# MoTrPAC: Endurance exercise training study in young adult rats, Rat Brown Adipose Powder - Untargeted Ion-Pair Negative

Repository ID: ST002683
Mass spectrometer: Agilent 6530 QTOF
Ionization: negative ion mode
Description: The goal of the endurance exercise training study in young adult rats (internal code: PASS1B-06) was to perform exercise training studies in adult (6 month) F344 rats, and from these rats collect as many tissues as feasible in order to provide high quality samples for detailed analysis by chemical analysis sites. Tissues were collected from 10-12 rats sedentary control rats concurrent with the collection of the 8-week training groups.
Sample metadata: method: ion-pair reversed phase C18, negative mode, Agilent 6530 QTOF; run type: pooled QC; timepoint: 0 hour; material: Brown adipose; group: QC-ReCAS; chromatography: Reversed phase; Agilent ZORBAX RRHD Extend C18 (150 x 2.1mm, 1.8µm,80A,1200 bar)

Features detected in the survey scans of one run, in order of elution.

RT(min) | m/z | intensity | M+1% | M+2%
2.21 | 480.203 | 3.9e3 | - | -
2.21 | 568.224 | 3.7e3 | 35 | -
2.21 | 536.203 | 3.7e3 | - | -
2.21 | 436.243 | 3.4e3 | - | -
2.21 | 492.240 | 3.2e3 | - | -
2.21 | 392.152 | 2.9e3 | - | -
2.21 | 580.164 | 2.8e3 | - | -
2.21 | 548.152 | 2.1e3 | - | -
2.21 | 683.260 | 1.9e3 | - | -
2.21 | 202.047 | 1.8e3 | - | -
2.21 | 576.158 | 1.8e3 | - | -
2.21 | 531.086 | 1.8e3 | - | -
2.21 | 535.106 | 1.7e3 | - | -
2.23 | 354.082 | 3.9e3 | - | -
2.23 | 427.102 | 3.6e3 | - | -
2.23 | 562.206 | 3.4e3 | - | -
2.23 | 284.051 | 2.9e3 | - | -
2.23 | 473.062 | 2.6e3 | - | -
2.23 | 377.116 | 2.5e3 | - | -
2.23 | 358.026 | 2.3e3 | - | -
2.23 | 361.142 | 2.0e3 | - | -
2.23 | 549.048 | 2.0e3 | - | -
2.25 | 304.102 | 3.9e3 | - | -
2.25 | 356.029 | 3.7e3 | - | -
2.25 | 509.104 | 3.6e3 | - | -
2.25 | 467.046 | 2.5e3 | - | -
2.25 | 342.173 | 2.1e3 | - | -
2.25 | 591.108 | 1.8e3 | - | -
2.26 | 325.042 | 3.0e3 | - | -
2.26 | 378.010 | 2.9e3 | - | -
2.28 | 236.004 | 2.0e3 | - | -
2.28 | 382.011 | 1.9e3 | - | -
2.30 | 326.989 | 3.5e3 | - | -
2.30 | 516.955 | 2.2e3 | - | -
2.30 | 656.947 | 2.2e3 | - | -
2.30 | 391.019 | 2.1e3 | - | -
2.30 | 430.971 | 2.0e3 | - | -
2.30 | 410.938 | 2.0e3 | - | -
2.30 | 531.981 | 1.8e3 | - | -
2.31 | 492.944 | 2.6e3 | - | -
2.31 | 580.988 | 2.2e3 | - | -
2.31 | 296.900 | 2.0e3 | - | -
2.33 | 458.102 | 5.7e3 | - | -
2.33 | 143.992 | 3.4e3 | - | -
2.33 | 540.106 | 3.1e3 | - | -
2.33 | 554.058 | 2.5e3 | - | -
2.33 | 427.995 | 2.4e3 | - | -
2.33 | 636.059 | 1.9e3 | - | -
2.33 | 631.048 | 1.9e3 | - | -
2.33 | 582.009 | 1.8e3 | - | -
2.35 | 546.041 | 5.0e3 | 34 | -
2.35 | 528.069 | 4.3e3 | - | -
2.35 | 446.066 | 4.2e3 | - | -
2.35 | 616.090 | 3.0e3 | - | -
2.35 | 494.072 | 2.5e3 | - | -
2.35 | 570.055 | 1.8e3 | - | -
2.36 | 390.050 | 3.7e3 | - | -
2.36 | 611.179 | 3.7e3 | - | -
2.36 | 476.075 | 3.0e3 | - | -
2.36 | 699.116 | 2.9e3 | - | -
2.36 | 728.025 | 2.2e3 | - | -
2.36 | 490.097 | 2.1e3 | - | -
2.36 | 693.184 | 2.1e3 | - | -
2.36 | 549.145 | 2.1e3 | - | -
2.38 | 218.110 | 5.9e3 | - | -
2.38 | 605.161 | 5.4e3 | - | -
2.38 | 417.065 | 5.0e3 | - | -
2.38 | 682.254 | 4.3e3 | - | -
2.38 | 375.005 | 4.0e3 | - | -
2.38 | 601.266 | 3.7e3 | - | -
2.38 | 517.039 | 3.2e3 | - | -
2.38 | 629.153 | 3.2e3 | - | -
2.38 | 429.102 | 2.9e3 | - | -
2.38 | 753.327 | 2.7e3 | - | -
2.38 | 631.219 | 2.6e3 | - | -
2.38 | 467.142 | 2.6e3 | - | -
2.38 | 606.179 | 2.5e3 | - | -
2.38 | 770.189 | 2.5e3 | - | -
2.38 | 533.005 | 2.5e3 | - | -
2.38 | 681.144 | 2.4e3 | - | -
2.38 | 758.236 | 2.2e3 | - | -
2.38 | 446.173 | 2.0e3 | - | -
2.38 | 711.156 | 1.9e3 | - | -
2.38 | 527.068 | 1.8e3 | - | -
2.38 | 601.358 | 1.8e3 | - | -
2.38 | 641.116 | 1.8e3 | - | -
2.38 | 858.212 | 1.8e3 | - | -
2.38 | 468.052 | 1.8e3 | - | -
2.40 | 371.188 | 7.6e3 | - | -
2.40 | 541.129 | 7.2e3 | 28 | 55
2.40 | 377.122 | 6.9e3 | 28 | 43
2.40 | 524.265 | 6.9e3 | - | -
2.40 | 423.083 | 6.9e3 | - | -
2.40 | 136.107 | 6.8e3 | - | -
2.40 | 612.202 | 6.3e3 | 30 | 36
2.40 | 595.339 | 5.9e3 | - | -
2.40 | 583.300 | 5.8e3 | - | -
2.40 | 536.219 | 5.7e3 | - | -
2.40 | 671.322 | 5.5e3 | - | -
2.40 | 530.198 | 5.4e3 | - | -
2.40 | 115.921 | 5.3e3 | - | -
2.40 | 383.142 | 5.1e3 | - | -
2.40 | 618.222 | 5.0e3 | - | -
2.40 | 547.149 | 4.9e3 | - | -
2.40 | 465.145 | 4.9e3 | - | -
2.40 | 453.193 | 4.6e3 | - | -
2.40 | 402.159 | 4.6e3 | - | -
2.40 | 676.233 | 4.3e3 | - | -
2.40 | 665.304 | 4.1e3 | - | -
2.40 | 576.161 | 4.0e3 | - | -
2.40 | 617.114 | 3.9e3 | 37 | 54
2.40 | 607.291 | 3.9e3 | - | -
2.40 | 472.053 | 3.7e3 | - | -
2.40 | 700.226 | 3.7e3 | - | -
2.40 | 523.058 | 3.5e3 | - | -
2.40 | 606.270 | 3.4e3 | - | -
2.40 | 677.342 | 3.4e3 | - | -
2.40 | 594.133 | 3.4e3 | - | -
2.40 | 742.397 | 3.4e3 | - | -
2.40 | 683.275 | 3.4e3 | - | -
2.40 | 570.144 | 3.4e3 | - | -
2.40 | 776.209 | 3.3e3 | - | -
2.40 | 295.204 | 3.3e3 | - | -
2.40 | 689.296 | 3.2e3 | - | -
2.40 | 499.068 | 3.2e3 | - | -
2.40 | 765.279 | 3.2e3 | - | -
2.40 | 448.280 | 3.2e3 | - | -
2.40 | 430.077 | 3.1e3 | - | -
2.40 | 549.215 | 3.1e3 | - | -
2.40 | 687.163 | 3.0e3 | - | -
2.40 | 599.143 | 2.8e3 | - | -
2.40 | 688.184 | 2.7e3 | - | -
2.40 | 435.037 | 2.7e3 | - | -
2.40 | 588.112 | 2.7e3 | - | -
2.40 | 696.205 | 2.7e3 | - | -
2.40 | 532.196 | 2.6e3 | - | -
2.40 | 303.942 | 2.6e3 | - | -
2.40 | 303.043 | 2.5e3 | - | -
2.40 | 771.299 | 2.4e3 | - | -
2.40 | 384.145 | 2.4e3 | - | -
2.40 | 643.173 | 2.4e3 | - | -
2.40 | 450.192 | 2.3e3 | - | -
2.40 | 312.069 | 2.3e3 | - | -
2.40 | 582.180 | 2.3e3 | - | -
2.40 | 441.057 | 2.3e3 | - | -
2.40 | 670.214 | 2.2e3 | - | -
2.40 | 670.117 | 2.1e3 | - | -
2.40 | 748.414 | 2.1e3 | - | -
2.40 | 519.034 | 2.1e3 | - | -
2.40 | 276.025 | 2.0e3 | - | -
2.40 | 385.140 | 2.0e3 | - | -
2.40 | 620.220 | 2.0e3 | - | -
2.40 | 462.134 | 1.9e3 | - | -
2.40 | 729.235 | 1.9e3 | - | -
2.40 | 676.137 | 1.9e3 | - | -
2.40 | 649.191 | 1.9e3 | - | -
2.40 | 723.129 | 1.8e3 | - | -
2.40 | 375.118 | 1.8e3 | - | -
2.40 | 759.349 | 1.8e3 | - | -
2.40 | 782.231 | 1.8e3 | - | -
2.40 | 382.120 | 1.8e3 | - | -
2.41 | 594.230 | 7.4e3 | 28 | -
2.41 | 448.192 | 4.8e3 | - | -
2.41 | 694.206 | 4.3e3 | - | -
2.41 | 215.065 | 4.1e3 | - | -
2.41 | 454.216 | 4.0e3 | - | -
2.41 | 535.109 | 3.7e3 | - | -
2.41 | 246.028 | 3.6e3 | - | -
2.41 | 505.086 | 3.4e3 | - | -
2.41 | 538.216 | 2.5e3 | - | -
2.41 | 572.100 | 2.5e3 | - | -
2.41 | 702.294 | 2.5e3 | - | -
2.41 | 747.307 | 2.4e3 | - | -
2.41 | 652.149 | 2.4e3 | - | -
2.41 | 588.210 | 2.2e3 | - | -
2.41 | 555.234 | 2.2e3 | - | -
2.41 | 131.915 | 2.1e3 | - | -
2.41 | 621.125 | 2.1e3 | - | -
2.41 | 146.966 | 2.0e3 | - | -
2.41 | 564.016 | 1.9e3 | - | -
2.41 | 707.130 | 1.9e3 | - | -
2.41 | 487.090 | 1.9e3 | - | -
2.41 | 571.156 | 1.8e3 | - | -
2.41 | 658.164 | 1.8e3 | - | -
2.41 | 542.239 | 1.8e3 | - | -
2.41 | 380.132 | 1.8e3 | - | -
2.41 | 385.048 | 1.8e3 | - | -
2.43 | 623.132 | 6.2e3 | 28 | 43
2.43 | 114.934 | 5.9e3 | - | -
2.43 | 270.005 | 4.4e3 | - | -
2.43 | 464.037 | 4.2e3 | - | -
2.43 | 394.072 | 3.4e3 | - | -
2.43 | 705.134 | 3.4e3 | - | -
2.43 | 308.046 | 3.1e3 | - | -
2.43 | 362.000 | 2.8e3 | - | -
2.43 | 517.139 | 2.7e3 | - | -
2.43 | 466.036 | 2.7e3 | - | -
2.43 | 535.198 | 2.6e3 | - | -
2.43 | 385.946 | 2.3e3 | - | -
2.43 | 538.122 | 2.1e3 | - | -
